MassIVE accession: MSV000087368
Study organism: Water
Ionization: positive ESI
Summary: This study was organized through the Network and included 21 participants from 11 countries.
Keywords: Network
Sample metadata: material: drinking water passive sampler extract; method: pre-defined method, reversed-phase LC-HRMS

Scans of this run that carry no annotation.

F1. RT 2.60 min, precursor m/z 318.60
{"peaks": {"70.0613": 5,"70.0649": 5,"182.0320": 5,"182.0396": 12,"182.0434": 15,"182.0491": 9,"213.0397": 7,"257.0693": 15,"257.0738": 15,"312.1574": 4,"315.0661": 17,"315.0810": 100,"315.0935": 17,"316.0835": 13,"316.0885": 10,"317.0551": 4,"317.0602": 5,"317.0851": 5}}

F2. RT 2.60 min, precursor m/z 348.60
{"peaks": {"180.0582": 7,"182.0377": 6,"182.0415": 9,"196.0520": 5,"196.0579": 7,"196.0619": 4,"271.0795": 7,"271.0841": 8,"271.0910": 11,"327.0766": 5,"329.0981": 100,"330.0921": 10,"330.1023": 13,"330.1099": 8,"330.1150": 4,"331.0926": 4,"343.1082": 4,"343.1159": 7}}

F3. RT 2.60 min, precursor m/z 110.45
{"peaks": {"55.0526": 4,"56.0476": 4,"58.0644": 100,"59.0710": 30,"65.0375": 6,"67.0522": 3,"68.0479": 3,"69.0300": 3,"69.0323": 5,"77.0361": 4,"79.0513": 3,"79.0538": 3,"86.0586": 29,"93.0408": 3,"93.0435": 3,"93.0462": 3,"97.0616": 4,"97.0658": 3}}

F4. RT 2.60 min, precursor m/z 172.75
{"peaks": {"55.0526": 11,"56.0487": 8,"58.0622": 8,"61.0455": 7,"70.0637": 23,"80.0479": 100,"81.0508": 8,"81.0546": 9,"91.0529": 8,"101.0757": 25,"101.0786": 22,"107.0452": 11,"118.0629": 26,"118.0828": 8,"132.0996": 7,"135.0427": 13,"146.0546": 11,"146.0580": 14}}

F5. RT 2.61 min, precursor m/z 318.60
{"peaks": {"70.0613": 6,"128.0698": 6,"182.0377": 11,"182.0415": 12,"182.0453": 11,"188.0913": 7,"213.0438": 11,"257.0716": 8,"257.0761": 7,"271.0494": 6,"315.0785": 100,"315.0860": 82,"316.0735": 9,"316.0786": 12,"316.0860": 12,"316.0935": 6,"317.0576": 6,"317.0627": 10}}

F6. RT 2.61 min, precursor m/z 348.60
{"peaks": {"182.0396": 19,"182.0453": 11,"188.0875": 10,"188.0932": 9,"196.0520": 10,"271.0818": 10,"271.0910": 16,"271.0957": 12,"327.0766": 20,"327.0817": 11,"329.0930": 100,"329.1159": 11,"330.0921": 13,"330.0997": 19,"343.0977": 15,"343.1056": 38,"343.1107": 42,"343.1159": 34}}

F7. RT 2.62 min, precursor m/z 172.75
{"peaks": {"55.0516": 11,"55.0536": 12,"56.0476": 18,"70.0625": 31,"80.0479": 100,"88.0744": 11,"101.0757": 20,"101.0786": 18,"107.0467": 20,"107.0496": 11,"118.0614": 19,"118.0644": 19,"118.0843": 13,"123.0910": 11,"135.0410": 17,"135.0443": 17,"146.0580": 13,"147.0301": 15}}

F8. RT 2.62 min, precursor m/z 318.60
{"peaks": {"128.0666": 7,"132.0641": 10,"153.0707": 7,"160.0577": 7,"182.0358": 9,"182.0396": 10,"182.0434": 13,"188.0894": 10,"188.0951": 10,"213.0438": 7,"257.0670": 7,"257.0738": 10,"271.0494": 7,"314.1174": 7,"315.0810": 100,"316.0760": 13,"316.0835": 9,"316.0960": 7}}

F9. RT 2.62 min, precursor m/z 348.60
{"peaks": {"128.0697": 9,"182.0415": 17,"188.0855": 10,"188.0913": 12,"285.1057": 10,"326.9674": 10,"327.0715": 9,"327.0791": 17,"329.0955": 58,"329.1133": 12,"330.0946": 9,"331.1232": 9,"343.1081": 87,"343.1133": 100,"344.1021": 9,"344.1073": 14,"344.1151": 20,"344.1230": 10}}

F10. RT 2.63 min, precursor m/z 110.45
{"peaks": {"51.0202": 3,"55.0526": 3,"56.0487": 3,"58.0644": 100,"59.0721": 26,"65.0375": 4,"65.0398": 4,"67.0534": 2,"68.0491": 3,"69.0334": 3,"70.0625": 3,"70.0660": 2,"77.0373": 4,"79.0525": 3,"86.0585": 11,"93.0435": 3,"93.0489": 2,"97.0616": 3}}

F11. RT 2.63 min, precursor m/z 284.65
{"peaks": {"74.0566": 18,"86.0572": 15,"110.0581": 17,"114.0524": 36,"114.0569": 16,"124.0726": 17,"132.0625": 100,"134.0933": 16,"134.0965": 21,"150.0739": 24,"160.0577": 46,"160.0613": 50,"160.0648": 35,"201.0485": 17,"250.9680": 15,"281.1538": 15,"282.1504": 16,"282.2212": 19}}

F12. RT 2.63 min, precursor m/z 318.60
{"peaks": {"128.0729": 7,"132.0641": 12,"160.0595": 14,"182.0415": 17,"188.0894": 10,"213.0417": 10,"231.0552": 6,"257.0805": 9,"271.0424": 5,"271.0540": 7,"312.1500": 6,"315.0785": 100,"315.1333": 7,"316.0785": 15,"316.0984": 8,"317.0526": 9,"317.0651": 5,"317.0951": 5}}

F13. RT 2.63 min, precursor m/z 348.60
{"peaks": {"73.0441": 12,"182.0415": 13,"188.0913": 11,"271.0864": 10,"271.0910": 12,"285.1033": 11,"285.1128": 9,"326.9649": 11,"327.0766": 13,"327.0817": 9,"329.0930": 38,"343.0951": 16,"343.1107": 100,"343.1185": 72,"343.1341": 17,"344.1125": 20,"344.1204": 15,"345.1106": 9}}

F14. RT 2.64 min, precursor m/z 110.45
{"peaks": {"55.0182": 2,"55.0526": 3,"55.0547": 2,"56.0487": 3,"58.0644": 100,"59.0699": 20,"59.0721": 25,"65.0353": 4,"65.0375": 5,"70.0613": 2,"70.0637": 3,"77.0360": 5,"77.0385": 3,"86.0572": 6,"86.0598": 7,"86.0624": 5,"93.0448": 4,"97.0630": 2}}

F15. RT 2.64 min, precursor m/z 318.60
{"peaks": {"132.0641": 10,"160.0595": 9,"182.0377": 9,"182.0434": 11,"213.0438": 11,"213.0499": 9,"257.0693": 15,"257.0738": 8,"257.0783": 5,"271.0494": 5,"315.0735": 60,"315.0809": 100,"315.1084": 5,"316.0785": 12,"316.0860": 14,"316.0909": 6,"317.0476": 5,"317.0576": 6}}

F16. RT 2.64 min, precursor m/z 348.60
{"peaks": {"182.0452": 13,"188.0913": 15,"285.1056": 13,"285.1127": 14,"326.9598": 14,"326.9699": 12,"327.0791": 16,"327.0842": 12,"329.0828": 16,"329.0955": 42,"329.1108": 15,"338.1414": 15,"343.1081": 100,"343.1133": 93,"343.1263": 35,"344.1073": 19,"344.1203": 23,"345.1263": 13}}

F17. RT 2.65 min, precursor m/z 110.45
{"peaks": {"51.0222": 3,"53.0361": 2,"55.0162": 3,"55.0182": 3,"55.0526": 3,"56.0476": 4,"58.0644": 100,"59.0106": 2,"59.0710": 25,"65.0364": 5,"69.0323": 2,"70.0637": 2,"72.0433": 4,"77.0360": 4,"79.0525": 3,"86.0585": 6,"86.0624": 4,"93.0435": 3}}

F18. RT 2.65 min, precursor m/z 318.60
{"peaks": {"110.0596": 5,"182.0414": 12,"213.0397": 9,"213.0438": 8,"215.0236": 6,"257.0715": 10,"257.0828": 9,"271.0471": 8,"271.0540": 7,"312.1549": 6,"315.0785": 100,"315.0934": 25,"315.1009": 6,"316.0710": 6,"316.0810": 15,"316.0884": 14,"317.0551": 6,"317.0626": 6}}

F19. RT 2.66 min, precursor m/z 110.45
{"peaks": {"55.0161": 6,"55.0516": 3,"56.0487": 3,"56.0508": 2,"58.0644": 100,"59.0106": 2,"59.0127": 2,"59.0721": 23,"65.0364": 5,"66.0319": 2,"69.0323": 2,"70.0613": 2,"70.0637": 3,"72.0421": 4,"77.0385": 2,"86.0585": 7,"93.0421": 4,"93.0462": 3}}

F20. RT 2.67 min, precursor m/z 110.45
{"peaks": {"55.0161": 7,"55.0182": 7,"55.0203": 3,"55.0526": 3,"56.0487": 6,"58.0644": 100,"59.0106": 3,"59.0721": 19,"65.0364": 5,"65.0386": 4,"70.0637": 3,"72.0409": 3,"72.0433": 3,"72.0457": 3,"77.0360": 2,"86.0572": 5,"93.0394": 2,"93.0435": 3}}

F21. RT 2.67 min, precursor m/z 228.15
{"peaks": {"55.0536": 55,"55.0557": 40,"77.0373": 66,"79.0525": 63,"83.0458": 50,"83.0484": 46,"91.0502": 47,"91.0529": 96,"91.0556": 56,"93.0679": 100,"93.0719": 56,"107.0467": 49,"107.0496": 55,"119.0472": 49,"119.0518": 43,"121.0638": 57,"124.0741": 51,"165.0529": 47}}

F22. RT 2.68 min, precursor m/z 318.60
{"peaks": {"152.0632": 10,"169.0555": 7,"182.0395": 14,"213.0437": 9,"257.0737": 11,"271.0493": 9,"310.1639": 7,"311.1313": 5,"312.1474": 7,"314.1347": 7,"315.0809": 100,"316.0734": 12,"316.0859": 18,"316.0959": 9,"317.0525": 8,"317.0875": 7}}

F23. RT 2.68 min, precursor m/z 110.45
{"peaks": {"55.0161": 6,"55.0515": 2,"55.0546": 2,"56.0486": 8,"58.0643": 100,"59.0720": 24,"65.0352": 4,"65.0375": 4,"70.0624": 3,"71.0458": 2,"71.0494": 3,"77.0360": 2,"77.0384": 3,"84.0427": 3,"86.0559": 2,"86.0585": 4,"86.0611": 3,"93.0434": 4}}

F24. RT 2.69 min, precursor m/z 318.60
{"peaks": {"153.0653": 4,"182.0394": 12,"213.0436": 11,"239.0568": 5,"257.0780": 6,"271.0468": 7,"310.1488": 4,"310.1760": 5,"311.1608": 5,"312.1348": 4,"313.1848": 5,"314.0872": 5,"315.0782": 100,"316.0807": 12,"317.0573": 6}}

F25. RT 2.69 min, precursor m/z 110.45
{"peaks": {"53.0371": 3,"55.0161": 3,"55.0505": 2,"55.0526": 3,"56.0486": 21,"58.0643": 100,"59.0731": 24,"65.0375": 6,"70.0648": 4,"71.0494": 6,"77.0360": 3,"77.0384": 2,"84.0427": 4,"86.0546": 2,"86.0598": 3,"86.0624": 3,"86.0936": 2,"93.0434": 3}}

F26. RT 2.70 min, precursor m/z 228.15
{"peaks": {"55.0526": 79,"77.0372": 76,"79.0524": 56,"83.0471": 56,"91.0515": 72,"93.0691": 79,"107.0466": 69,"111.0440": 48,"114.0658": 64,"119.0472": 56,"155.0674": 56,"156.0742": 58,"208.1138": 63,"208.1199": 58,"224.1236": 48,"224.1278": 46,"226.1246": 67,"226.1288": 100}}

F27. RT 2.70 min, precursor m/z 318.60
{"peaks": {"182.0375": 14,"182.0432": 10,"213.0395": 8,"213.0436": 17,"213.0497": 8,"257.0690": 8,"257.0758": 12,"271.0468": 9,"271.0537": 8,"314.1121": 7,"315.0782": 100,"315.0832": 90,"315.1031": 13,"316.0757": 12,"316.0807": 12,"316.0857": 26,"317.0573": 9,"317.0773": 17}}

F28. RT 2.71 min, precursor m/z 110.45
{"peaks": {"53.0361": 2,"55.0536": 3,"56.0486": 26,"58.0643": 100,"59.0720": 29,"65.0363": 4,"65.0386": 5,"65.0409": 2,"70.0648": 3,"71.0482": 11,"71.0518": 3,"77.0360": 3,"77.0384": 3,"79.0512": 2,"84.0415": 7,"86.0584": 3,"93.0434": 5,"99.0423": 2}}

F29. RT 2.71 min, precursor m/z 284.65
{"peaks": {"86.0584": 33,"114.0493": 15,"114.0523": 18,"114.0553": 21,"124.0709": 14,"132.0640": 100,"160.0558": 35,"160.0593": 42,"160.0664": 16,"201.0443": 14,"201.0483": 17,"213.8701": 15,"213.8742": 16,"215.8661": 14,"215.8703": 14,"278.1206": 14,"279.1376": 15,"281.1089": 13}}

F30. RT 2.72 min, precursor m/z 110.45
{"peaks": {"53.0371": 2,"55.0526": 3,"56.0486": 17,"58.0643": 100,"59.0709": 26,"65.0352": 4,"65.0375": 4,"70.0624": 3,"70.0659": 2,"71.0482": 8,"77.0347": 4,"77.0384": 2,"84.0440": 7,"86.0558": 3,"86.0584": 2,"93.0421": 3,"93.0448": 2,"99.0423": 2}}

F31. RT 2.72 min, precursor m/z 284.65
{"peaks": {"86.0584": 27,"114.0538": 22,"124.0740": 25,"132.0640": 100,"134.0931": 15,"149.0179": 25,"160.0558": 41,"160.0593": 64,"160.0682": 18,"181.0917": 15,"213.8742": 18,"250.9656": 17,"278.1276": 17,"279.0883": 17,"279.0954": 21,"280.1682": 15,"281.1065": 17,"282.2209": 15}}

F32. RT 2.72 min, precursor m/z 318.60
{"peaks": {"153.0636": 7,"181.0993": 8,"182.0394": 18,"182.0962": 8,"213.0436": 10,"223.1055": 7,"257.0690": 12,"271.0491": 11,"311.1583": 8,"314.0847": 8,"314.1618": 7,"315.0782": 100,"316.0857": 19,"317.0548": 12}}

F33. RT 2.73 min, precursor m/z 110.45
{"peaks": {"51.0212": 2,"55.0525": 2,"56.0486": 8,"58.0643": 100,"59.0720": 23,"65.0363": 3,"65.0386": 3,"66.0341": 2,"70.0624": 2,"71.0470": 4,"77.0372": 2,"79.0524": 2,"80.0491": 2,"84.0440": 3,"86.0571": 2,"86.0623": 2,"86.0949": 2,"93.0434": 3}}

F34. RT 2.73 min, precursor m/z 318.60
{"peaks": {"98.9809": 10,"153.0618": 10,"153.0636": 10,"182.0375": 19,"182.0432": 20,"213.0395": 11,"213.0456": 16,"257.0690": 14,"271.0514": 15,"311.1583": 11,"311.1632": 12,"315.0732": 89,"315.0806": 100,"315.0956": 15,"316.0782": 11,"316.0831": 13,"316.0881": 11,"317.0573": 11}}

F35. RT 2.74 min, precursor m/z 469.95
{"peaks": {"164.9157": 22,"164.9193": 24,"200.0861": 26,"200.0920": 25,"218.1035": 22,"381.0144": 27,"436.2655": 100,"436.2802": 46,"437.2513": 19,"437.2572": 21,"437.2689": 41,"437.2748": 27,"443.1419": 22,"445.1389": 23,"449.1582": 22,"452.1531": 19,"457.1849": 21,"467.1924": 20}}

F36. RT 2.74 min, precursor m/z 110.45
{"peaks": {"51.0222": 2,"55.0525": 4,"55.0546": 3,"56.0465": 5,"56.0486": 5,"58.0643": 100,"59.0720": 25,"65.0375": 4,"67.0521": 2,"70.0624": 3,"70.0648": 3,"71.0470": 2,"72.0778": 2,"74.0952": 2,"77.0372": 2,"84.0415": 2,"86.0584": 3,"93.0434": 4}}

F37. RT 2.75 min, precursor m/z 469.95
{"peaks": {"164.9211": 23,"182.0791": 18,"200.0920": 18,"218.0973": 23,"336.1614": 18,"336.1666": 30,"359.0385": 20,"436.2480": 24,"436.2626": 100,"436.2685": 96,"436.2861": 46,"437.2630": 23,"437.2689": 28,"437.2777": 24,"443.1773": 21,"447.1908": 22,"451.1418": 24,"462.2023": 28}}

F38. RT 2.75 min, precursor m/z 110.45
{"peaks": {"51.0212": 2,"55.0526": 5,"56.0487": 4,"58.0644": 100,"59.0721": 23,"65.0364": 5,"67.0545": 3,"70.0613": 2,"70.0637": 2,"72.0790": 6,"74.0940": 3,"77.0385": 2,"79.0525": 2,"80.0491": 2,"86.0585": 2,"86.0611": 2,"93.0408": 3,"93.0448": 4}}

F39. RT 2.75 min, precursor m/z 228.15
{"peaks": {"55.0526": 45,"77.0385": 53,"79.0525": 50,"83.0471": 45,"91.0489": 44,"91.0529": 77,"93.0651": 51,"93.0692": 84,"121.0622": 43,"156.0743": 45,"156.0866": 46,"165.0547": 45,"190.1201": 43,"208.1201": 60,"224.1280": 50,"225.1632": 54,"226.1311": 100,"226.1353": 50}}

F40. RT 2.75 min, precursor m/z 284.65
{"peaks": {"114.0494": 30,"114.0524": 26,"132.0592": 55,"132.0625": 100,"132.0689": 37,"149.0181": 17,"160.0524": 18,"160.0595": 52,"160.0630": 47,"231.1128": 17,"250.9635": 16,"267.0015": 16,"278.1396": 16,"279.0909": 20,"279.1049": 21,"279.1354": 16,"280.1519": 16,"281.1138": 16}}

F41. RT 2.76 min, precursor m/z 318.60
{"peaks": {"153.0707": 9,"182.0414": 26,"213.0417": 11,"213.0478": 10,"213.0540": 9,"215.0256": 10,"257.0737": 11,"257.0805": 13,"271.0516": 13,"312.1201": 9,"313.1353": 9,"315.0734": 74,"315.0809": 100,"315.0909": 38,"316.0709": 9,"316.0809": 22,"316.0859": 11,"317.0475": 14}}

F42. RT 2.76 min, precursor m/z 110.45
{"peaks": {"55.0526": 6,"56.0487": 3,"58.0644": 100,"59.0721": 23,"65.0375": 5,"65.0398": 3,"66.0330": 2,"67.0533": 2,"68.0467": 1,"70.0613": 2,"70.0637": 3,"72.0790": 7,"74.0952": 3,"77.0373": 2,"79.0525": 2,"93.0421": 3,"93.0448": 3,"93.0475": 1}}

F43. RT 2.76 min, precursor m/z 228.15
{"peaks": {"55.0526": 58,"58.0633": 43,"77.0360": 70,"77.0385": 80,"79.0512": 63,"79.0550": 56,"83.0458": 47,"91.0542": 100,"93.0665": 99,"93.0692": 97,"111.0411": 53,"119.0472": 66,"121.0637": 67,"144.0780": 45,"155.0675": 59,"165.0529": 48,"224.1259": 54,"226.1269": 49}}

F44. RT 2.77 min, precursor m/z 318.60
{"peaks": {"110.0596": 9,"174.0732": 8,"182.0376": 17,"182.0452": 22,"213.0417": 12,"213.0499": 8,"257.0692": 10,"257.0737": 10,"257.0782": 10,"271.0424": 11,"311.1635": 8,"315.0809": 100,"315.0859": 59,"316.0759": 11,"316.0809": 14,"316.1283": 8,"316.1333": 8,"317.0600": 9}}

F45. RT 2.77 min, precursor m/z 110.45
{"peaks": {"51.0212": 2,"53.0361": 2,"55.0536": 6,"55.0568": 2,"56.0486": 4,"57.0441": 2,"58.0643": 100,"59.0721": 25,"65.0375": 5,"65.0409": 3,"66.0330": 2,"67.0510": 2,"70.0625": 3,"70.0672": 2,"72.0802": 7,"77.0385": 3,"93.0407": 3,"93.0448": 3}}

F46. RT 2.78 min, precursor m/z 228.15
{"peaks": {"55.0526": 55,"58.0633": 56,"58.0665": 59,"77.0360": 77,"77.0385": 77,"79.0537": 53,"91.0515": 68,"91.0542": 58,"93.0692": 100,"109.0736": 45,"110.0595": 45,"111.0411": 47,"119.0488": 57,"121.0653": 50,"149.0574": 49,"155.0675": 49,"165.0529": 66,"224.1259": 55}}

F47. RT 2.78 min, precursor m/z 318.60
{"peaks": {"82.0624": 9,"128.0713": 9,"138.0494": 9,"146.0766": 9,"174.0751": 12,"174.0825": 9,"182.0395": 18,"182.0452": 11,"182.0509": 12,"213.0437": 25,"228.0986": 11,"257.0737": 13,"271.0470": 17,"315.0709": 54,"315.0783": 100,"316.0808": 14,"316.0858": 15,"317.0525": 12}}

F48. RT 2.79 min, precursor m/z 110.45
{"peaks": {"55.0515": 3,"55.0536": 3,"56.0465": 2,"56.0497": 2,"58.0643": 100,"59.0721": 22,"65.0364": 5,"67.0522": 2,"68.0479": 2,"70.0636": 2,"70.0660": 2,"72.0778": 4,"72.0802": 3,"77.0348": 2,"77.0385": 2,"79.0512": 1,"80.0479": 1,"93.0435": 2}}

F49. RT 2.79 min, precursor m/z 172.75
{"peaks": {"55.0536": 42,"56.0476": 33,"58.0633": 27,"67.0522": 36,"70.0636": 100,"80.0453": 29,"80.0479": 38,"88.0731": 29,"107.0452": 55,"107.0524": 22,"118.0796": 33,"118.0827": 39,"120.0787": 21,"132.0996": 33,"135.0410": 54,"135.0475": 27,"150.1082": 20,"150.1134": 27}}

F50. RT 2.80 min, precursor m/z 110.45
{"peaks": {"55.0515": 3,"55.0536": 4,"55.0557": 2,"56.0476": 2,"58.0644": 100,"59.0721": 22,"65.0375": 6,"65.0398": 4,"66.0341": 2,"67.0510": 3,"67.0533": 2,"70.0648": 3,"72.0826": 2,"77.0360": 2,"77.0385": 2,"80.0491": 2,"93.0408": 2,"93.0435": 3}}

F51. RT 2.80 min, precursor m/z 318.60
{"peaks": {"153.0672": 13,"182.0357": 13,"182.0414": 32,"182.0452": 14,"213.0458": 18,"213.0519": 19,"228.0922": 13,"257.0692": 13,"257.0714": 13,"257.0759": 24,"315.0634": 20,"315.0784": 100,"315.0858": 71,"315.0908": 39,"315.0983": 20,"316.0759": 22,"316.0834": 16,"316.0909": 15}}

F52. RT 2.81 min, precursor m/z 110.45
{"peaks": {"51.0232": 1,"55.0526": 3,"56.0486": 2,"58.0644": 100,"59.0721": 25,"60.0743": 2,"65.0375": 7,"66.0319": 1,"67.0499": 1,"67.0533": 2,"69.0404": 2,"70.0636": 4,"72.0790": 1,"77.0372": 4,"79.0525": 2,"80.0454": 2,"86.0963": 2,"93.0462": 4}}

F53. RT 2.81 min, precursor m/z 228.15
{"peaks": {"55.0526": 88,"58.0633": 48,"77.0360": 100,"79.0525": 58,"91.0529": 98,"93.0692": 97,"107.0452": 55,"107.0481": 46,"111.0426": 74,"121.0606": 62,"124.0725": 47,"160.0150": 90,"165.0493": 60,"188.0065": 56,"188.0104": 72,"188.0142": 62,"224.1280": 73,"226.1247": 46}}

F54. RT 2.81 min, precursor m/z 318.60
{"peaks": {"148.0753": 8,"152.0632": 8,"174.0751": 8,"178.0875": 10,"182.0433": 14,"213.0417": 20,"257.0737": 10,"271.0493": 15,"303.0918": 8,"313.1402": 12,"314.0924": 10,"314.1396": 10,"315.0808": 100,"315.1432": 8,"316.0709": 8,"316.0834": 16,"317.0550": 11}}

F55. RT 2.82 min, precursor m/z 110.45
{"peaks": {"51.0242": 1,"55.0515": 2,"55.0536": 2,"56.0486": 2,"56.0518": 1,"58.0643": 100,"59.0720": 23,"65.0375": 4,"65.0420": 1,"67.0521": 2,"70.0636": 3,"77.0347": 2,"77.0372": 2,"77.0409": 1,"86.0949": 2,"91.0501": 1,"91.0528": 2,"93.0434": 2}}

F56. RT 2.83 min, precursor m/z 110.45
{"peaks": {"51.0202": 2,"55.0515": 2,"55.0536": 2,"56.0486": 2,"58.0643": 100,"59.0709": 27,"60.0753": 2,"65.0363": 5,"65.0386": 5,"65.0420": 2,"66.0318": 2,"67.0510": 2,"70.0636": 3,"77.0372": 4,"79.0549": 2,"91.0528": 3,"93.0420": 3,"93.0448": 3}}

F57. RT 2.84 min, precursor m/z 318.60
{"peaks": {"153.0688": 11,"182.0337": 11,"182.0432": 25,"213.0395": 15,"213.0436": 13,"229.0960": 12,"251.0478": 12,"257.0645": 11,"257.0668": 11,"257.0690": 11,"257.0735": 12,"271.0399": 13,"271.0491": 15,"313.1375": 11,"315.0757": 90,"315.0806": 100,"315.0956": 22,"316.0881": 14}}

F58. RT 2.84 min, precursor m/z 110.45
{"peaks": {"51.0222": 1,"55.0515": 2,"55.0547": 2,"56.0486": 2,"58.0643": 100,"59.0721": 22,"65.0352": 4,"65.0386": 4,"66.0307": 1,"66.0330": 2,"67.0522": 1,"70.0648": 3,"77.0348": 2,"77.0385": 2,"79.0537": 2,"91.0515": 1,"93.0407": 2,"93.0434": 3}}

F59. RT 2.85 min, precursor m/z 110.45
{"peaks": {"51.0212": 1,"53.0361": 1,"55.0536": 3,"56.0486": 1,"58.0643": 100,"59.0710": 23,"65.0375": 5,"66.0330": 2,"67.0510": 1,"67.0533": 2,"70.0625": 3,"70.0648": 2,"77.0372": 2,"77.0397": 2,"79.0537": 1,"80.0491": 1,"93.0421": 4,"93.0448": 2}}

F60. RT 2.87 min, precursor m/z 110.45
{"peaks": {"51.0222": 2,"55.0505": 3,"55.0526": 5,"56.0476": 2,"58.0644": 100,"59.0710": 22,"65.0364": 5,"65.0386": 5,"66.0296": 2,"66.0330": 2,"69.0416": 2,"70.0601": 2,"70.0637": 2,"77.0373": 3,"86.0585": 2,"86.0963": 2,"93.0421": 3,"93.0448": 2}}
